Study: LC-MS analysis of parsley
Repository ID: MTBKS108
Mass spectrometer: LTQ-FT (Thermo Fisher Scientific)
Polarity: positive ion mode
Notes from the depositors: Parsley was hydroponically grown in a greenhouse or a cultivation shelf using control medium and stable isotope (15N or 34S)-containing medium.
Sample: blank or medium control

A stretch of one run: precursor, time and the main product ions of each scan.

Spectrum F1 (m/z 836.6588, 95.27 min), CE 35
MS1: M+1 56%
# very strong, > 70 %
524.6161
# strong, 30–70 %
818.7722
# weak, ≤ 10 %
426.6887

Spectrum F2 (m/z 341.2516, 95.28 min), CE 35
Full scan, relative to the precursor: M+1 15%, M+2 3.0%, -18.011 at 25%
# very strong, > 70 %
323.3834
# weak, ≤ 10 %
322.7176; 305.0966; 247.2736; 135.0102; 120.9897

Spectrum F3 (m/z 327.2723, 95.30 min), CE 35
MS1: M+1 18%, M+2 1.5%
# very strong, > 70 %
310.2156
# strong, 30–70 %
309.2177
# weak, ≤ 10 %
282.2847; 250.2688; 249.2261; 228.1205; 214.1465; 213.1945; 142.8974; 128.9219

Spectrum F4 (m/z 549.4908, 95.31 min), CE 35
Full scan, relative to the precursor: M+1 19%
# very strong, > 70 %
531.5415; 296.3625
# strong, 30–70 %
530.6328; 239.0853
# medium, 10–30 %
533.4863; 532.6009; 528.9815; 514.3561; 513.5734; 490.0931; 489.4353; 461.3858; 447.4670; 401.4451; 391.8321; 363.2100; 312.7993; 305.2851; 293.3678; 237.2802
# weak, ≤ 10 %
477.3925; 394.0338

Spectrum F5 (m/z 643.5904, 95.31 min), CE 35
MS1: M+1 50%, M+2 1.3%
# very strong, > 70 %
627.5978
# medium, 10–30 %
628.3320; 617.4572; 609.3530; 600.3380; 599.5079; 586.0100; 585.0255; 574.8044; 464.5071; 280.9830
# weak, ≤ 10 %
587.5683; 521.6317; 473.1865; 372.3420

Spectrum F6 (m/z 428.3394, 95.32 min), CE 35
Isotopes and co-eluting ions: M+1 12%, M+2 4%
# very strong, > 70 %
410.2873
# strong, 30–70 %
409.3703; 386.8905; 382.2262; 372.2062
# medium, 10–30 %
413.2852; 411.2040; 407.7980; 404.4479; 400.4294; 397.2904; 367.3034; 354.3198; 342.1488; 328.2355; 325.9775; 320.3046; 176.9434; 160.9954
# weak, ≤ 10 %
396.3945; 390.8599; 370.9986

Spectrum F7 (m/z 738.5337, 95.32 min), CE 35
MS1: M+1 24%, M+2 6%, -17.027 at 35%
# very strong, > 70 %
719.5973; 679.2915
# strong, 30–70 %
720.7206; 705.9848; 678.6177; 647.5966; 612.3604; 496.1647; 467.2828; 462.4528; 455.2268; 421.6625; 403.3996; 219.0613
# medium, 10–30 %
721.6843; 696.1549; 674.6754; 636.4322; 632.9500; 617.6544; 545.4363

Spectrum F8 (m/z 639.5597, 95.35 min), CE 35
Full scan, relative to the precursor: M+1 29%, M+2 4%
# very strong, > 70 %
621.5576; 389.3318
# strong, 30–70 %
407.1002
# medium, 10–30 %
611.5689; 472.9630; 406.4128; 387.2866; 371.3799; 369.2359; 205.0433
# weak, ≤ 10 %
536.4288; 221.2393; 218.8625

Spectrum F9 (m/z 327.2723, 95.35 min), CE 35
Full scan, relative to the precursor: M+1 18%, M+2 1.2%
# very strong, > 70 %
310.2926
# strong, 30–70 %
309.2862
# weak, ≤ 10 %
292.2642; 281.3393; 250.2736; 249.2805; 228.1220; 227.1234; 214.1064; 213.1568; 142.9418; 128.9658; 96.9851

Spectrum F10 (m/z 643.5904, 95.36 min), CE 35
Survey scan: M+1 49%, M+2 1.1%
# very strong, > 70 %
627.6619
# strong, 30–70 %
628.5327; 599.5057
# medium, 10–30 %
636.1309; 625.2289; 604.3047; 597.3919; 587.2356; 576.0724; 573.5829; 510.1412; 499.4672; 476.0892; 448.1493; 411.4824; 383.3653; 376.2161

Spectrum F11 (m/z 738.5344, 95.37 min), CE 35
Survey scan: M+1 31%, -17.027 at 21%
# very strong, > 70 %
720.5380
# strong, 30–70 %
721.9682; 719.7830; 706.5206; 694.8499; 692.5646; 681.8688; 626.5110; 618.4022; 597.7477; 506.4888; 443.4299
# medium, 10–30 %
709.6201; 705.4904; 702.3668; 676.3378; 644.9786; 470.2799; 468.3417; 414.4543; 384.2235

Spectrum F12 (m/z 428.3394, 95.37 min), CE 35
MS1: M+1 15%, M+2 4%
# very strong, > 70 %
410.3385
# strong, 30–70 %
387.1043; 382.2517
# medium, 10–30 %
418.8000; 411.4675; 409.7278; 293.3355; 280.1871; 236.9392; 229.0946; 210.1957
# weak, ≤ 10 %
400.3425; 392.2571; 379.1726; 368.6756; 355.2152; 340.8244; 316.2086; 313.1525; 268.3156; 259.2810; 204.7866

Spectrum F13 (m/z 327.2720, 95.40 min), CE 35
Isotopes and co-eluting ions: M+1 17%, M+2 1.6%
# very strong, > 70 %
310.2320
# strong, 30–70 %
309.2274
# weak, ≤ 10 %
282.3241; 250.2397; 249.2525; 228.1713; 227.1487; 214.1465; 213.0999; 155.1004; 143.0226; 128.9639

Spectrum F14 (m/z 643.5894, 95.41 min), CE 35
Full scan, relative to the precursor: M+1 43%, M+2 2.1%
# very strong, > 70 %
627.4143
# medium, 10–30 %
609.9156; 590.9935
# weak, ≤ 10 %
636.5325; 622.7247; 613.2530; 604.2003; 589.3259; 578.4680; 547.3799; 533.6920; 485.0283; 473.5401; 442.9599; 399.4653; 376.3425; 282.0852; 275.0955

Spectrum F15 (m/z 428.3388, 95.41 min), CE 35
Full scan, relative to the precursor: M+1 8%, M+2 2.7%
# very strong, > 70 %
410.3813
# strong, 30–70 %
409.3425
# medium, 10–30 %
419.3934; 398.4106; 397.2573; 387.4098; 386.7110; 324.2417; 316.2906; 299.1404; 267.2758; 241.1903; 173.1397
# weak, ≤ 10 %
405.1544; 372.3685; 368.4289; 311.1194; 284.0994; 265.1813; 244.8341; 193.8812; 175.1092

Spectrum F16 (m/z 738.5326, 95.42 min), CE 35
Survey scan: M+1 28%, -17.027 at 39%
# very strong, > 70 %
719.5680; 383.1080
# strong, 30–70 %
721.4308; 720.4009; 707.8231; 703.5478; 701.0172; 689.2032; 678.2927; 538.8398; 515.3838; 420.3120; 404.4338
# medium, 10–30 %
653.9189; 625.7681; 490.3903

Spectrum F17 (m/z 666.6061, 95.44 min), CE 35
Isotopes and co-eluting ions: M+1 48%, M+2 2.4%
# very strong, > 70 %
648.9188; 311.3501
# strong, 30–70 %
658.2285; 494.5786; 310.3328; 287.2330
# medium, 10–30 %
635.4647; 625.2563; 608.7030; 562.2621; 546.7194; 536.6054; 467.4153; 465.2994; 464.6638; 450.2742; 433.0042; 395.3655; 338.3710; 325.2688

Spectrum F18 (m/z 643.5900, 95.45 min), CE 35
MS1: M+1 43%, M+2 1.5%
# very strong, > 70 %
625.2729; 596.8857
# strong, 30–70 %
601.7537; 584.9661; 543.2886; 531.4273; 415.4142
# medium, 10–30 %
620.0809; 598.1522; 561.9177; 497.3830; 477.5215; 465.3185; 407.1030; 401.1130; 280.9810

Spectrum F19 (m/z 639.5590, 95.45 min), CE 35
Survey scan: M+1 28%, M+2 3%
# very strong, > 70 %
621.4990; 389.3334
# strong, 30–70 %
406.8185; 387.2873
# medium, 10–30 %
611.8461; 371.4374; 311.2668
# weak, ≤ 10 %
626.3950; 622.8760; 611.2072; 582.9084; 579.5480; 563.3810; 525.5708; 463.4330; 369.3254

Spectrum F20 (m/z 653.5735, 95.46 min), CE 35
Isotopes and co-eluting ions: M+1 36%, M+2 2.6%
# very strong, > 70 %
383.3867
# strong, 30–70 %
636.7513; 636.0212
# medium, 10–30 %
402.4548; 401.1913; 384.4122; 371.3550; 369.3141; 219.0062; 201.1199
# weak, ≤ 10 %
623.4631; 613.1053; 611.0803; 406.9966; 404.4433; 394.7996; 390.3463; 369.9392; 333.3005; 324.3444; 215.0616; 191.0787

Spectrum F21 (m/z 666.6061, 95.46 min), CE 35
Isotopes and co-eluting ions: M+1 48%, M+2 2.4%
# very strong, > 70 %
650.6709; 649.8806
# strong, 30–70 %
633.4174; 623.4661; 619.3010; 580.4475; 536.4902
# medium, 10–30 %
637.3599; 625.8396; 622.4020; 564.1491; 544.8464; 500.2835; 478.2599; 434.2411; 431.4689; 423.9936; 397.3624; 387.2575; 366.3427; 351.2604; 218.9229

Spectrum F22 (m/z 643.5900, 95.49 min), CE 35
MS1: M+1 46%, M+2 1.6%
# very strong, > 70 %
625.4790
# medium, 10–30 %
614.9979; 597.1437; 519.7813; 404.7733; 381.2320
# weak, ≤ 10 %
634.4076; 626.8055; 624.3462; 619.7114; 602.5306; 601.3948; 583.6133; 558.2922; 515.7652; 450.6775; 441.3387; 429.3583; 401.3055; 390.4288; 374.2656; 208.2501

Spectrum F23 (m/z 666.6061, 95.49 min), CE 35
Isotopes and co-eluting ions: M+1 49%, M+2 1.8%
# very strong, > 70 %
648.4676
# strong, 30–70 %
620.4415; 521.3720
# medium, 10–30 %
649.5907; 646.2726; 624.5804; 617.7399; 609.4890; 585.6009; 582.6855; 559.7627; 553.7867; 501.4731; 497.0739; 467.4008; 460.4433; 434.5023; 424.3554; 413.2084; 406.1558; 326.1445; 303.3067

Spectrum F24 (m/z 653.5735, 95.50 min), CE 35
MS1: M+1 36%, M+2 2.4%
# very strong, > 70 %
636.4615; 383.3915
# medium, 10–30 %
401.3075; 389.4336; 384.3632; 369.4578; 351.4130; 205.0692; 201.0250
# weak, ≤ 10 %
637.2670; 613.3032; 406.9657; 388.4564; 387.3497; 374.1190; 370.3517; 333.2734; 331.2882; 327.3130; 247.0533; 219.1429; 216.1274

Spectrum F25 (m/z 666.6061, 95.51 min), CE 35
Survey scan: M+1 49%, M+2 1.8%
# very strong, > 70 %
650.7339
# medium, 10–30 %
660.1086; 632.6099; 627.4771; 623.3156; 622.5983; 613.9093; 601.5019; 587.4416; 581.3315; 568.1955; 560.2489; 554.3284; 512.5599; 418.4088; 414.8572; 384.2497; 329.2596; 328.3325; 311.3795; 279.0203; 243.2166

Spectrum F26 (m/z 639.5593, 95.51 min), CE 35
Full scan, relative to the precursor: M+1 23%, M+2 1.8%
# very strong, > 70 %
622.6523; 390.3541; 389.3732
# strong, 30–70 %
621.6630; 408.1315
# medium, 10–30 %
612.2784; 611.5312; 594.0024; 406.9294; 388.3094; 387.0922; 370.9578; 369.3196
# weak, ≤ 10 %
597.8600; 580.6160; 578.7625; 513.5729; 476.1957; 408.9517; 317.3069; 304.2957; 187.0484

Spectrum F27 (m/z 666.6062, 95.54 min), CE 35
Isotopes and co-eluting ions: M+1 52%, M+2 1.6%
# very strong, > 70 %
648.5015
# medium, 10–30 %
649.4657; 647.3873; 643.5330; 636.8631; 625.6577; 620.2322; 606.3801; 592.0109; 521.7045; 495.1834; 424.8370; 338.3154; 311.1001; 250.2395
# weak, ≤ 10 %
577.6937; 546.2080; 373.0373; 358.7299

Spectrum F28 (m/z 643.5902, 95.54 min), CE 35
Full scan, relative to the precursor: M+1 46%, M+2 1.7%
# very strong, > 70 %
625.4208
# strong, 30–70 %
335.4073
# medium, 10–30 %
611.4778; 607.4019; 589.5661; 583.4819; 581.5441; 445.1294; 429.3927; 409.2030; 390.3589; 386.8432; 376.3456; 372.2266; 283.3141; 193.0936
# weak, ≤ 10 %
598.6358; 586.0182; 585.4160; 529.0967; 498.7111; 354.8361

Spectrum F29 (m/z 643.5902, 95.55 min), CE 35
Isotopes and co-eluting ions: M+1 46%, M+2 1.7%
# very strong, > 70 %
626.3779
# strong, 30–70 %
609.6729; 608.9876; 598.7097; 595.3380; 585.4263; 584.7348; 583.3696; 555.8883; 409.8029; 392.3409
# medium, 10–30 %
627.4515; 597.6710; 594.7228; 546.4520; 538.3054; 439.1257; 370.9072; 341.1561; 319.3337; 283.2261; 221.1897

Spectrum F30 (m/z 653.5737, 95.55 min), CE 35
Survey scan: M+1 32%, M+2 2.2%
# very strong, > 70 %
636.6416; 383.3710
# strong, 30–70 %
635.5948; 401.3297
# medium, 10–30 %
408.0159; 389.4506; 384.3553; 369.2794; 355.3476; 341.3330; 333.3872; 327.3472; 319.3692; 229.1518; 219.0560; 201.0188
# weak, ≤ 10 %
608.4456; 418.8801; 371.3338; 275.1974; 205.1197; 187.0383

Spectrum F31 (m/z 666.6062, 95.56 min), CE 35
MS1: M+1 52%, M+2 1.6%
# very strong, > 70 %
650.7108
# strong, 30–70 %
610.2962; 569.3088; 311.2541
# medium, 10–30 %
659.3520; 651.6953; 649.4830; 642.7657; 638.6938; 632.9379; 624.4737; 580.7798; 577.4852; 538.1503; 516.3682; 512.6046; 486.3509; 450.5088; 439.6727; 399.9588; 364.7271; 312.3656

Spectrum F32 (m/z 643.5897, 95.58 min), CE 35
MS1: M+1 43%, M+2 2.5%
# very strong, > 70 %
626.6272; 625.9799; 603.0753; 406.2441
# strong, 30–70 %
624.3334; 594.8665; 566.0856; 554.2069; 552.8710; 529.4747; 523.0915; 512.4186; 473.2997; 468.7856; 460.3785; 458.1416; 444.8555; 429.4807; 341.4194; 332.3872; 282.0629; 267.2380

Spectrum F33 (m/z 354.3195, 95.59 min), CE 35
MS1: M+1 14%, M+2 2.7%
# very strong, > 70 %
313.2750
# strong, 30–70 %
331.0476
# medium, 10–30 %
336.2699
# weak, ≤ 10 %
326.3640; 295.3381

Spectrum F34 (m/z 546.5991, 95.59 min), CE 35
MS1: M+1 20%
# very strong, > 70 %
529.4695
# strong, 30–70 %
528.7237
# medium, 10–30 %
294.1260
# weak, ≤ 10 %
527.9472; 526.1088; 497.4410; 482.9164; 429.3240; 294.7374; 195.1768

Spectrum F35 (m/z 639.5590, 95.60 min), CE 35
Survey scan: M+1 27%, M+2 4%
# very strong, > 70 %
622.5835; 389.1855
# strong, 30–70 %
621.6194; 390.3276; 387.4706
# medium, 10–30 %
611.6100; 594.3765; 591.4847; 468.3810; 467.5192; 408.0208; 407.2230; 372.3835; 371.4246; 369.1234
# weak, ≤ 10 %
596.4014; 582.6020; 537.1284; 431.1345; 302.9958; 274.1885; 219.1999

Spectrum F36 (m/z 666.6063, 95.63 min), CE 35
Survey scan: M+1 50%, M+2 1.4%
# very strong, > 70 %
649.5319
# strong, 30–70 %
621.2979
# medium, 10–30 %
650.3267; 625.5187; 611.2907; 537.9133; 465.1909; 453.0812; 415.4882
# weak, ≤ 10 %
658.5997; 643.7957; 632.0150; 623.3469; 609.4284; 608.5336; 599.3170; 593.7282; 593.0944; 581.2526; 483.2095; 311.1272; 224.9353

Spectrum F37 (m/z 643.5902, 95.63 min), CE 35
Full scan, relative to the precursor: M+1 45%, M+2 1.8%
# very strong, > 70 %
626.6278
# strong, 30–70 %
627.3779; 413.7833
# medium, 10–30 %
585.1091; 584.4180; 572.8568; 545.0735; 526.1967; 521.6693; 513.4282; 474.2110; 465.3506; 455.5515; 411.8446; 372.8065; 372.1295; 336.1037; 332.1431; 292.0432

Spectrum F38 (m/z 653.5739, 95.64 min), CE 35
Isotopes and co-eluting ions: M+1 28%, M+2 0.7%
# very strong, > 70 %
635.6398
# strong, 30–70 %
383.3391
# medium, 10–30 %
401.1369
# weak, ≤ 10 %
403.4809; 389.3605; 371.2489; 369.3123; 355.3574; 341.2101; 327.1593; 265.2550; 219.0405; 200.9935

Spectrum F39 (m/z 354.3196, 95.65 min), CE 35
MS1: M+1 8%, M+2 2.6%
# very strong, > 70 %
313.2480
# strong, 30–70 %
331.0837
# medium, 10–30 %
336.3099; 295.2246

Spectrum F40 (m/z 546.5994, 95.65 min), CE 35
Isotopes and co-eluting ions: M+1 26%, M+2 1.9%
# very strong, > 70 %
529.4405
# medium, 10–30 %
528.7238
# weak, ≤ 10 %
517.8857; 504.9025; 435.9079

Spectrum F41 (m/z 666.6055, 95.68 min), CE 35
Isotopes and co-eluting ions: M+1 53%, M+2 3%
# very strong, > 70 %
649.3613
# medium, 10–30 %
650.0611; 626.1182; 623.2928; 621.3035; 513.0228; 449.1429; 223.1955
# weak, ≤ 10 %
636.2031; 617.9104; 611.6661; 593.8375; 569.6489; 554.2905; 525.5914; 514.5424; 479.3069; 448.2415; 437.4147; 417.4459; 355.2589; 323.1962

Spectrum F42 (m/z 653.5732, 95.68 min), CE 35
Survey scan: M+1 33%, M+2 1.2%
# very strong, > 70 %
635.5577
# strong, 30–70 %
383.3937
# medium, 10–30 %
407.0206; 401.2972; 355.3483; 201.1708
# weak, ≤ 10 %
389.2938; 369.2378; 341.1600; 215.0522; 205.1602; 187.1918

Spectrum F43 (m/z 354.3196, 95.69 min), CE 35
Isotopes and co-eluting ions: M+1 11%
# very strong, > 70 %
313.2978
# strong, 30–70 %
331.1616
# medium, 10–30 %
336.2989
# weak, ≤ 10 %
295.2927

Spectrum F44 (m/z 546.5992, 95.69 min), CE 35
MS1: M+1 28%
# very strong, > 70 %
296.3574
# strong, 30–70 %
529.2709

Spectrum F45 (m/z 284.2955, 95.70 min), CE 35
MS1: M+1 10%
# very strong, > 70 %
101.9768; 87.9538
# strong, 30–70 %
266.1179; 186.2415; 115.9867
# medium, 10–30 %
248.2923; 228.2042; 214.2593; 200.1486; 158.1209; 149.1015; 144.1899; 130.0035; 114.0949; 96.9851
# weak, ≤ 10 %
240.1277; 163.0814; 123.1091; 121.0610; 110.8927; 108.8863; 91.0213

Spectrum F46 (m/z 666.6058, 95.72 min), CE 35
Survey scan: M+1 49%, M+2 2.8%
# very strong, > 70 %
649.3266
# strong, 30–70 %
649.9601
# medium, 10–30 %
643.2876; 625.4238; 621.0441; 618.5086; 590.9532; 565.3264; 539.8162; 534.2849; 526.3167; 523.1978; 495.5002; 493.5847; 471.8116; 428.8952; 381.3559; 329.7574; 310.6913; 296.3305
# weak, ≤ 10 %
417.5093; 263.1526

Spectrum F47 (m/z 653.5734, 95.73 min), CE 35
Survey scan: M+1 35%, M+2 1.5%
# very strong, > 70 %
635.6201
# strong, 30–70 %
383.3696
# medium, 10–30 %
401.2933; 389.2971; 371.3430; 369.2595
# weak, ≤ 10 %
636.4357; 599.6943; 513.5405; 456.4498; 407.3272; 406.7164; 403.4679; 355.3386; 257.0195; 233.1068; 229.1535; 219.0764; 205.2215; 201.1991

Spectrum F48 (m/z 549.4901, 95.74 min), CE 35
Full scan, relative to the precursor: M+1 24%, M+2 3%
# very strong, > 70 %
298.3554
# strong, 30–70 %
531.5291; 239.2246
# medium, 10–30 %
532.5869; 530.7215; 489.4545
# weak, ≤ 10 %
528.5978; 513.5757; 506.2961; 491.4006; 490.3311; 482.3112; 461.2908; 459.7577; 451.5327; 432.3956; 385.3191; 358.6709; 340.6979; 299.2873; 271.2150; 223.0932

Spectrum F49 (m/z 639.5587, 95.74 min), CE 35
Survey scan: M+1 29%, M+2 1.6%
# very strong, > 70 %
622.4694; 621.6971
# strong, 30–70 %
406.8464; 390.3780; 389.2446
# medium, 10–30 %
623.2466; 612.7069; 611.7015; 605.2620; 499.5146; 440.4572; 408.0013; 400.6901; 387.2496; 372.2834; 371.4053; 369.2697
# weak, ≤ 10 %
566.4613; 556.8904; 331.2063; 233.1552; 230.8408

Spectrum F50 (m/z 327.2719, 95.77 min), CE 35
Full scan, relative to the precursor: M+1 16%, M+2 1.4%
# very strong, > 70 %
310.3009
# strong, 30–70 %
309.2405
# weak, ≤ 10 %
282.3110; 272.2940; 271.2282; 250.2567; 228.2528; 227.1988; 214.1600; 212.9991; 142.9692; 128.9971

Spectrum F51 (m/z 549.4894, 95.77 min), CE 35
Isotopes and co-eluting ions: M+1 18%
# very strong, > 70 %
531.5198
# strong, 30–70 %
530.6717
# medium, 10–30 %
532.2054; 517.4958; 505.0970; 503.4615; 460.8856; 408.4000; 324.2377; 310.7741; 294.3103; 263.1176
# weak, ≤ 10 %
547.6151; 533.0662; 507.9401; 447.7337; 437.2174; 424.0259; 369.0394; 293.2928; 284.3235; 280.9532

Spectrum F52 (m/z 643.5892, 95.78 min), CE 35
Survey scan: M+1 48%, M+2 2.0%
# very strong, > 70 %
627.4767
# strong, 30–70 %
628.7078; 604.3036
# medium, 10–30 %
626.1502; 617.5569; 598.7656; 595.9716; 583.2259; 574.5009; 491.3833; 428.4594; 252.2448
# weak, ≤ 10 %
613.1572; 599.9897; 562.5417; 528.7177; 527.2974; 524.6716; 523.1495; 488.8182; 447.0900; 351.2068

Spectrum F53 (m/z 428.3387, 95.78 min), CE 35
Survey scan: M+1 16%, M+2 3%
# very strong, > 70 %
410.4492; 409.8002
# strong, 30–70 %
411.1330; 386.8784
# medium, 10–30 %
413.2922; 412.2880; 397.3155; 382.3943; 373.8417; 329.9695; 324.1403; 282.1749; 213.1845; 175.0880
# weak, ≤ 10 %
371.0103; 313.3805; 197.0973; 185.1801; 178.2012

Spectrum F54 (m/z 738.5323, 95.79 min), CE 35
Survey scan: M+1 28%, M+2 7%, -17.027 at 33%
# very strong, > 70 %
720.3327
# strong, 30–70 %
623.7748; 605.5343
# medium, 10–30 %
703.7238; 702.3703; 698.2526; 695.1669; 681.5239; 652.2650; 648.3900; 635.7964; 576.2922; 552.7453; 541.7088; 535.5095; 514.1075; 510.2272; 481.7084; 430.0851; 311.7147; 229.0932
# weak, ≤ 10 %
721.2759

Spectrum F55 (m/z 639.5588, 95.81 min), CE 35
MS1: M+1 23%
# very strong, > 70 %
621.6357; 389.3241
# strong, 30–70 %
406.8426
# medium, 10–30 %
611.7082; 387.4253; 369.2684
# weak, ≤ 10 %
622.6499; 607.7765; 571.7515; 361.0168; 243.1237; 219.1404; 205.0419

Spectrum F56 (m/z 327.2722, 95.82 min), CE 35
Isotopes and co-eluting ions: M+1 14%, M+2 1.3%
# very strong, > 70 %
310.2969
# strong, 30–70 %
309.2140
# weak, ≤ 10 %
272.2750; 271.1815; 250.2493; 214.2074; 213.1668; 143.0627

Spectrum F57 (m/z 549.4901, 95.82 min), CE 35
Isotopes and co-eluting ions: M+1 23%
# very strong, > 70 %
531.4565
# strong, 30–70 %
532.3222
# medium, 10–30 %
533.2423; 527.8782; 521.7477; 515.5226; 513.0223; 508.2380; 507.3735; 501.0217; 499.9858; 494.0834; 394.6800; 327.0303; 313.3431; 238.8806; 237.2746
# weak, ≤ 10 %
540.0764; 503.3826; 502.5480; 429.1775; 310.2678

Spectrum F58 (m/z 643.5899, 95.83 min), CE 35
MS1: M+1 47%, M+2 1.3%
# very strong, > 70 %
627.5605
# medium, 10–30 %
631.6083; 628.4996; 626.4857; 621.7277; 617.3660; 613.8096; 601.3696; 595.0925; 574.5580; 539.0375; 464.7598; 457.2473; 395.9665; 324.2879; 265.2911
# weak, ≤ 10 %
603.2005; 562.6998; 552.6871; 453.2708; 357.0943

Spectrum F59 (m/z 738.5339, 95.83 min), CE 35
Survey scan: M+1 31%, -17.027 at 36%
# very strong, > 70 %
720.5413
# medium, 10–30 %
725.9465; 719.3008; 717.4232; 697.0513; 691.4100; 690.3427; 688.2761; 640.4103; 621.4819; 604.5019; 447.6642
# weak, ≤ 10 %
708.2375; 678.7729; 673.8848; 664.5363; 565.8648; 507.5734; 503.6571; 492.4140; 482.4290

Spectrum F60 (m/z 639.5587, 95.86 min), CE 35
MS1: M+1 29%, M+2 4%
# very strong, > 70 %
621.4781; 389.3865
# strong, 30–70 %
611.6263; 406.9171; 387.2639
# medium, 10–30 %
593.4494; 371.4005
# weak, ≤ 10 %
597.9987; 404.9537; 369.3285

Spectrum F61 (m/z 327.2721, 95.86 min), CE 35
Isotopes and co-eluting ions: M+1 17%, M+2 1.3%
# very strong, > 70 %
310.2181; 309.2411
# weak, ≤ 10 %
272.2779; 271.2842; 250.3037; 249.2260; 228.2357; 227.1385; 213.1187; 142.9807; 128.9873; 110.9869

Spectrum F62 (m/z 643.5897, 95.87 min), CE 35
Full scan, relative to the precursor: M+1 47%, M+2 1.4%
# very strong, > 70 %
628.9734; 570.0346; 263.0182
# strong, 30–70 %
627.7148; 621.4769; 601.1658; 599.3935; 596.5775; 585.7416; 565.5851; 560.6171; 548.3293; 538.2724; 498.3047; 489.5718; 457.2871; 455.0502; 427.4426; 418.8147; 392.8489; 374.2689; 295.1047

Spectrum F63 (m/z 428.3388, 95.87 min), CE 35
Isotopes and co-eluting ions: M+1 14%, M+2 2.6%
# very strong, > 70 %
410.3285
# strong, 30–70 %
387.2088
# medium, 10–30 %
411.3491; 397.1735; 379.1871; 343.1438; 333.1617
# weak, ≤ 10 %
411.9974; 392.1268; 391.4116; 385.8288; 383.4427; 371.9801; 370.2201; 361.0546; 339.0567; 322.3400; 319.0742; 316.3695; 280.1888; 201.2250; 146.8510
